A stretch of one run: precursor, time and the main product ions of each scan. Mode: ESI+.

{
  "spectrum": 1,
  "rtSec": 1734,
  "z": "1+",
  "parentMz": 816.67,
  "mz": [799.8396, 798.3837, 788.8765, 788.3196, 784.3353, 774.2997, 772.3932, 770.0474, 758.4570, 757.2819, 748.8815, 726.0807, 688.3212, 663.3118, 539.9977, 518.4983, 517.3079, 515.1187, 486.5771, 441.1389, 413.3831, 390.1142],
  "intensity": [0.18, 0.25, 0.14, 0.17, 0.13, 0.40, 0.30, 0.13, 1.00, 0.16, 0.14, 0.17, 0.13, 0.18, 0.14, 0.15, 0.23, 0.17, 0.12, 0.12, 0.14, 0.17]
}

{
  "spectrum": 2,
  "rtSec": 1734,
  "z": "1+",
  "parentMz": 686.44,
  "mz": [669.4633, 668.3649, 667.4040, 649.1858, 644.2678, 642.0201, 640.7314, 626.5873, 625.2314, 613.2700, 561.4973, 554.1244, 517.2640, 506.7646, 499.2478, 433.7530, 431.3274, 421.3501, 379.3191, 377.7434, 322.3695, 310.2161],
  "intensity": [0.56, 0.67, 0.35, 0.36, 0.36, 0.59, 0.49, 0.38, 0.53, 0.26, 1.00, 0.28, 0.26, 0.38, 0.34, 0.25, 0.25, 0.41, 0.26, 0.49, 0.31, 0.35]
}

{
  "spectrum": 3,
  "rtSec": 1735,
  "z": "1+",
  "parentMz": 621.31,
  "mz": [603.3002, 541.3800, 540.3754, 539.2610, 501.3696, 500.3780, 499.4209],
  "intensity": [0.07, 0.07, 0.10, 0.06, 0.48, 1.00, 0.50]
}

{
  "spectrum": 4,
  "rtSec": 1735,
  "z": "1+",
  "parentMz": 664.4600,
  "mz": [646.3621, 621.3025, 620.2516, 608.2228, 607.2443, 552.2285, 551.3003, 545.3638, 544.4055, 543.4096, 496.3380],
  "intensity": [0.13, 0.05, 0.04, 1.00, 0.49, 0.30, 0.23, 0.11, 0.75, 0.13, 0.04]
}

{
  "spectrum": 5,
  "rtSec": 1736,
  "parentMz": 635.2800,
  "mz": [617.1686, 616.3641, 606.1672, 592.3021, 591.6249, 589.3708, 576.3066, 567.0412, 563.5629, 559.3195, 553.4380, 533.1697, 515.3853, 514.3138, 513.5133, 507.4494, 500.2907, 499.3695, 475.2882, 425.2456, 393.1994, 382.0580],
  "intensity": [0.49, 0.10, 0.06, 0.09, 0.07, 0.14, 0.06, 0.07, 0.16, 0.06, 0.06, 0.06, 0.08, 0.19, 0.11, 0.09, 0.13, 1.00, 0.16, 0.06, 0.06, 0.06]
}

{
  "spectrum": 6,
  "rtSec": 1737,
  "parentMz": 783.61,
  "mz": [765.3658, 755.4732, 739.4429, 738.3796, 737.1079, 725.6163, 709.3107, 647.4384, 593.2872, 573.3191, 555.5057, 545.2715, 527.3557, 508.3232, 501.1737, 489.0266, 471.8062, 464.0125, 457.0471, 415.0903, 392.1350, 368.3196],
  "intensity": [1.00, 0.45, 0.24, 0.35, 0.16, 0.17, 0.23, 0.12, 0.28, 0.10, 0.30, 0.10, 0.11, 0.32, 0.17, 0.17, 0.13, 0.23, 0.18, 0.11, 0.23, 0.11]
}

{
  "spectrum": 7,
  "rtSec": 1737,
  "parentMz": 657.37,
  "mz": [640.4157, 639.4952, 638.5738, 628.3673, 622.2584, 621.3561, 613.3871, 597.6329, 597.1055, 567.4390, 559.9743, 525.2184, 519.4597, 518.3151, 517.4730, 457.2973, 447.8485, 403.3238, 375.1673, 372.1810, 371.1891, 231.1333],
  "intensity": [0.16, 1.00, 0.43, 0.14, 0.27, 0.26, 0.62, 0.21, 0.21, 0.15, 0.18, 0.21, 0.35, 0.43, 0.52, 0.16, 0.16, 0.14, 0.16, 0.23, 0.28, 0.15]
}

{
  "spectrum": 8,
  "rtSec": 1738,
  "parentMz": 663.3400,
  "mz": [607.2768, 551.1441, 544.3470, 543.4063],
  "intensity": [0.51, 0.22, 0.20, 1.00]
}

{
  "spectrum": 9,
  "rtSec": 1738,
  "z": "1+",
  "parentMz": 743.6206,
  "mz": [727.6022, 725.2728, 708.3452, 699.9426, 699.2142, 697.2469, 686.4871, 685.3698, 658.0640, 635.1132, 615.2794, 584.8252, 563.1522, 556.0699, 546.8887, 528.2040, 492.1927, 489.3099, 409.2350, 405.2261, 403.1489, 395.1877],
  "intensity": [0.38, 1.00, 0.11, 0.16, 0.35, 0.10, 0.11, 0.15, 0.11, 0.12, 0.13, 0.16, 0.10, 0.18, 0.12, 0.09, 0.10, 0.09, 0.13, 0.14, 0.15, 0.18]
}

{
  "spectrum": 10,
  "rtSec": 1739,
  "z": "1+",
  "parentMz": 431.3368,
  "mz": [414.1209, 413.2570, 404.1910, 403.0699, 395.1976, 389.2771, 388.1636, 387.2141, 385.0671, 373.2156, 372.1955, 371.2007, 362.8246, 359.1681],
  "intensity": [0.27, 1.00, 0.05, 0.07, 0.05, 0.08, 0.10, 0.17, 0.07, 0.09, 0.08, 0.04, 0.05, 0.04]
}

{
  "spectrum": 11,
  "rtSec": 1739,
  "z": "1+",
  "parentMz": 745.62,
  "mz": [728.7999, 728.0319, 727.3165, 717.1567, 709.2482, 707.5750, 701.6758, 665.6058, 660.1947, 631.3623, 619.0991, 585.2262, 569.5132, 486.2509, 478.1635, 475.2236, 449.0045, 397.4198, 375.2451, 372.3352, 366.0143, 257.1726],
  "intensity": [0.36, 0.37, 1.00, 0.21, 0.17, 0.17, 0.34, 0.15, 0.21, 0.18, 0.18, 0.21, 0.33, 0.18, 0.15, 0.19, 0.16, 0.23, 0.15, 0.15, 0.18, 0.14]
}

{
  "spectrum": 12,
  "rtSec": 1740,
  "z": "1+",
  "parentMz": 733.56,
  "mz": [715.2956, 689.4069, 687.8653, 686.5687, 671.4489, 665.0891, 650.7736, 636.6847, 605.2155, 587.1576, 581.7026, 529.1043, 507.0701, 491.0142, 479.3828, 445.3361, 439.0103, 429.3038, 421.2491, 407.3368, 386.0845, 376.1558],
  "intensity": [1.00, 0.83, 0.24, 0.35, 0.21, 0.41, 0.28, 0.28, 0.18, 0.33, 0.22, 0.16, 0.16, 0.18, 0.25, 0.16, 0.27, 0.17, 0.33, 0.17, 0.22, 0.21]
}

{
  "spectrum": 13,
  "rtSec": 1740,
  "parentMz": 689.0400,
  "mz": [674.7371, 671.4702, 670.9034, 670.3040, 661.0931, 657.2756, 652.4232, 645.1702, 644.1945, 627.7932, 561.2371, 531.6145, 519.1224, 489.3963, 487.2039, 437.2647, 418.2319, 411.1999, 406.0777, 393.0764, 305.3669, 298.2364],
  "intensity": [0.28, 0.77, 0.29, 1.00, 0.14, 0.13, 0.21, 0.66, 0.51, 0.22, 0.40, 0.18, 0.21, 0.13, 0.17, 0.15, 0.13, 0.13, 0.12, 0.18, 0.13, 0.14]
}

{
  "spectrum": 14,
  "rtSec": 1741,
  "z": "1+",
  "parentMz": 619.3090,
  "mz": [539.3184, 500.4205, 499.4067],
  "intensity": [0.11, 0.13, 1.00]
}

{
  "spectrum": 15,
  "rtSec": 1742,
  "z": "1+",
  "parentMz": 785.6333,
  "mz": [767.6721, 743.6358, 742.1957, 727.5551, 725.3750, 724.4276, 703.5634, 701.4192, 683.3892, 682.8779, 658.4357, 657.5753, 566.4088, 528.2216, 499.1319, 489.2206, 481.1827, 435.4644, 430.2520, 412.4123, 357.3667, 331.2585],
  "intensity": [0.79, 0.67, 0.17, 0.21, 0.64, 0.31, 0.18, 0.32, 1.00, 0.57, 0.17, 0.29, 0.17, 0.18, 0.16, 0.40, 0.20, 0.28, 0.21, 0.31, 0.16, 0.34]
}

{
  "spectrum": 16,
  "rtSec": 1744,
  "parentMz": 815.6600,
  "mz": [797.5438, 796.7302, 783.4078, 779.2452, 775.0262, 773.7409, 773.2191, 771.5915, 757.5953, 756.9782, 728.7375, 725.6760, 713.3474, 711.3636, 701.4508, 683.2459, 521.2033, 477.2209, 455.2368, 445.9019, 440.4960, 251.0417],
  "intensity": [0.34, 0.10, 0.07, 0.12, 0.29, 0.12, 0.34, 0.17, 1.00, 0.15, 0.08, 0.12, 0.08, 0.12, 0.10, 0.08, 0.08, 0.08, 0.11, 0.08, 0.07, 0.08]
}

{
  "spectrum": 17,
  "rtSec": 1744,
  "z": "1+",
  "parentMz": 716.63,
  "mz": [699.2726, 698.3845, 681.6210, 673.3084, 670.4528, 648.0953, 640.3635, 635.3212, 633.6927, 602.3904, 600.2268, 589.4641, 570.3534, 556.3654, 540.8990, 540.3483, 489.4053, 430.3841, 421.1149, 402.4365, 372.0670, 338.1541],
  "intensity": [0.29, 1.00, 0.22, 0.18, 0.16, 0.30, 0.14, 0.23, 0.15, 0.12, 0.14, 0.21, 0.30, 0.14, 0.17, 0.22, 0.15, 0.19, 0.15, 0.13, 0.17, 0.14]
}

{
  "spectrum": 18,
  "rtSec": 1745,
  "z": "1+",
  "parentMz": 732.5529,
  "mz": [714.4214, 704.5593, 688.4442, 686.2898, 668.4704, 664.5177, 581.5563, 536.3107, 519.5638, 495.6787, 493.1415, 473.2701, 434.3754, 430.1294, 428.1784, 398.2283, 374.9659, 365.9711, 358.1783, 328.2532, 300.3031, 292.8198],
  "intensity": [1.00, 0.27, 0.29, 0.33, 0.14, 0.38, 0.11, 0.11, 0.17, 0.14, 0.18, 0.13, 0.10, 0.15, 0.23, 0.10, 0.09, 0.13, 0.12, 0.14, 0.10, 0.10]
}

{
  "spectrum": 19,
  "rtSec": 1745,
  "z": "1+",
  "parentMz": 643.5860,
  "mz": [626.1962, 625.4645, 624.9003, 615.4604, 608.2349, 601.6524, 600.3535, 598.9595, 597.3457, 585.4052, 580.4420, 563.2505, 561.2515, 539.3795, 534.4794, 532.2566, 518.4516, 516.4703, 503.2515, 339.9510, 334.2435, 322.3657],
  "intensity": [0.91, 1.00, 0.59, 0.29, 0.76, 0.32, 0.47, 0.38, 0.79, 0.69, 0.38, 0.74, 0.81, 0.32, 0.47, 0.37, 0.45, 0.35, 0.30, 0.31, 0.28, 0.32]
}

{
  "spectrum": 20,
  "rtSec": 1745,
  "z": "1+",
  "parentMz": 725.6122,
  "mz": [708.2676, 707.4866, 701.2360, 695.2264, 688.6991, 683.1965, 681.4684, 679.2058, 588.8076, 580.8082, 561.6390, 537.1462, 535.4621, 473.3532, 472.1700, 446.9947, 445.3484, 432.1388, 430.9978, 327.0356],
  "intensity": [0.10, 0.13, 0.04, 0.09, 0.06, 0.12, 0.09, 0.06, 0.04, 0.07, 0.05, 0.07, 0.05, 0.07, 0.11, 0.10, 0.19, 0.04, 1.00, 0.06]
}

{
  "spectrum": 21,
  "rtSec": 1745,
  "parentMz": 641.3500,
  "mz": [624.3221, 623.4337, 622.3943, 613.2430, 610.4625, 599.1967, 598.3235, 596.4818, 595.4792, 583.1265, 581.1575, 571.3198, 567.2642, 561.4594, 560.9085, 558.6943, 555.3547, 525.2433, 516.4026, 507.6003, 460.2189, 283.2355],
  "intensity": [0.12, 0.68, 0.28, 0.16, 0.11, 0.09, 0.27, 0.24, 0.19, 0.35, 0.12, 0.35, 0.09, 1.00, 0.09, 0.11, 0.13, 0.12, 0.08, 0.10, 0.13, 0.14]
}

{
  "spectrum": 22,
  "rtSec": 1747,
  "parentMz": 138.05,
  "mz": [124.8709, 123.0526, 120.8717, 119.9398, 110.9143, 110.0472, 98.0363, 95.8725, 94.0357, 85.0817, 84.0064, 69.0063],
  "intensity": [0.07, 0.30, 0.45, 0.23, 0.55, 0.71, 0.04, 1.00, 0.04, 0.10, 0.07, 0.08]
}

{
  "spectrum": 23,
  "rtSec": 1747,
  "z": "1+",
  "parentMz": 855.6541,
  "mz": [837.2773, 809.4479, 799.4425, 787.2592, 741.4997, 722.4783, 718.8003, 709.2871, 653.5590, 641.4589, 617.0085, 593.3151, 551.0633, 517.2054, 516.2455, 515.1490, 488.9261, 450.0593, 439.5307, 419.1535, 409.2522, 311.3678],
  "intensity": [1.00, 0.21, 0.44, 0.44, 0.31, 0.71, 0.32, 0.18, 0.32, 0.22, 0.18, 0.26, 0.41, 0.46, 0.36, 0.29, 0.31, 0.17, 0.23, 0.24, 0.25, 0.20]
}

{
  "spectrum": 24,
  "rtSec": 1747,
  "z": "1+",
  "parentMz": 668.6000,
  "mz": [651.6235, 650.9706, 650.2264, 640.4536, 633.3473, 632.5065, 625.5223, 624.3456, 623.3721, 622.2767, 612.3371, 610.2350, 595.7180, 588.1546, 548.2395, 522.9155, 481.3436, 407.9694, 390.4354, 388.0305, 362.2228, 331.3680],
  "intensity": [0.27, 0.87, 1.00, 0.54, 0.41, 0.33, 0.49, 0.71, 0.51, 0.35, 0.74, 0.37, 0.26, 0.51, 0.40, 0.26, 0.35, 0.28, 0.27, 0.34, 0.30, 0.28]
}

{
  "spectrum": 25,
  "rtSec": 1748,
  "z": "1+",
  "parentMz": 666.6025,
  "mz": [649.2725, 648.2106, 639.3688, 630.4249, 623.9326, 623.3384, 622.2546, 621.3785, 610.4366, 609.2399, 603.3351, 602.3929, 586.2685, 584.3843, 547.4136, 546.5254, 545.4483, 544.4130, 543.4755, 538.4158, 521.2211, 505.2382],
  "intensity": [0.14, 0.45, 0.07, 0.09, 0.08, 0.13, 0.16, 0.11, 0.12, 0.09, 0.08, 0.13, 0.08, 0.12, 0.07, 0.48, 0.22, 1.00, 0.10, 0.07, 0.09, 0.08]
}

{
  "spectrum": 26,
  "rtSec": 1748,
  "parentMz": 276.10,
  "mz": [259.0538, 258.1846, 257.1826, 248.2452, 247.2311, 246.2444, 245.1306, 244.1798, 234.2185, 233.0961, 232.0734, 231.1339, 230.2136, 220.1447, 218.0683, 217.1210, 216.1274, 215.1270, 206.1372, 204.0364, 190.1442, 188.1564],
  "intensity": [0.16, 1.00, 0.16, 0.19, 0.07, 0.07, 0.12, 0.08, 0.17, 0.11, 0.18, 0.14, 0.23, 0.11, 0.12, 0.17, 0.22, 0.13, 0.09, 0.09, 0.09, 0.08]
}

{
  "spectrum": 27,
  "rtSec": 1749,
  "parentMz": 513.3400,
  "mz": [503.4331, 497.2684, 496.2407, 495.0768, 485.8032, 485.2917, 483.0083, 477.4759, 471.7451, 470.9784, 470.2665, 469.1908, 468.3490, 467.3176, 453.3936, 441.3067, 426.4429, 415.2103, 413.9816, 412.2266, 386.1879, 376.3239],
  "intensity": [0.09, 0.12, 0.37, 1.00, 0.09, 0.17, 0.09, 0.10, 0.09, 0.09, 0.24, 0.39, 0.19, 0.18, 0.11, 0.08, 0.10, 0.09, 0.11, 0.10, 0.12, 0.10]
}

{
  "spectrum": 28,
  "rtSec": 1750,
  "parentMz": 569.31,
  "mz": [552.4699, 551.9089, 551.2399, 550.2040, 541.2386, 532.9282, 526.2162, 525.3215, 524.1506, 510.2379, 509.3199, 507.3465, 496.4681, 489.3372, 487.3618, 437.3304, 429.3081, 395.3137, 372.1275, 360.2354, 356.3156, 311.3454],
  "intensity": [0.18, 0.11, 1.00, 0.19, 0.20, 0.24, 0.11, 0.31, 0.21, 0.31, 0.25, 0.23, 0.20, 0.11, 0.14, 0.16, 0.11, 0.10, 0.21, 0.11, 0.14, 0.10]
}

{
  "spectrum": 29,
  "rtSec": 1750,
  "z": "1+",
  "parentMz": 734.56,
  "mz": [716.4266, 699.3009, 697.9348, 695.9937, 692.5690, 688.1755, 654.0068, 651.0186, 634.4661, 605.9625, 589.1340, 567.2136, 526.0901, 522.5557, 468.2567, 466.1741, 429.4400, 404.2730, 390.4716, 384.9997, 373.2868, 372.3072],
  "intensity": [1.00, 0.12, 0.11, 0.13, 0.09, 0.22, 0.10, 0.22, 0.23, 0.09, 0.10, 0.19, 0.12, 0.12, 0.13, 0.12, 0.25, 0.16, 0.10, 0.19, 0.13, 0.10]
}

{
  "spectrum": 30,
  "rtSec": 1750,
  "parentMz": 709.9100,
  "mz": [692.4605, 691.1563, 666.8993, 665.1901, 664.2745, 663.1500, 652.2190, 650.1231, 590.1902, 589.3254, 588.5549, 587.5957, 585.3090, 584.4586, 564.1240, 548.9943, 542.8975, 478.4595, 453.3131, 391.4124, 387.2054, 371.2336],
  "intensity": [0.49, 0.43, 0.12, 0.19, 1.00, 0.27, 0.13, 0.10, 0.16, 0.64, 0.11, 0.17, 0.15, 0.21, 0.17, 0.12, 0.13, 0.13, 0.10, 0.10, 0.17, 0.16]
}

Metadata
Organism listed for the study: Coral reef sea water
MS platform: 7T LTQ FT Ultra, Thermo Fisher Scientific
Method: reverse phase LC, positive ESI, FT-ICR
Treatment: off reef seawater
Material: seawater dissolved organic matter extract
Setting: near-shore hard bottom reef
Data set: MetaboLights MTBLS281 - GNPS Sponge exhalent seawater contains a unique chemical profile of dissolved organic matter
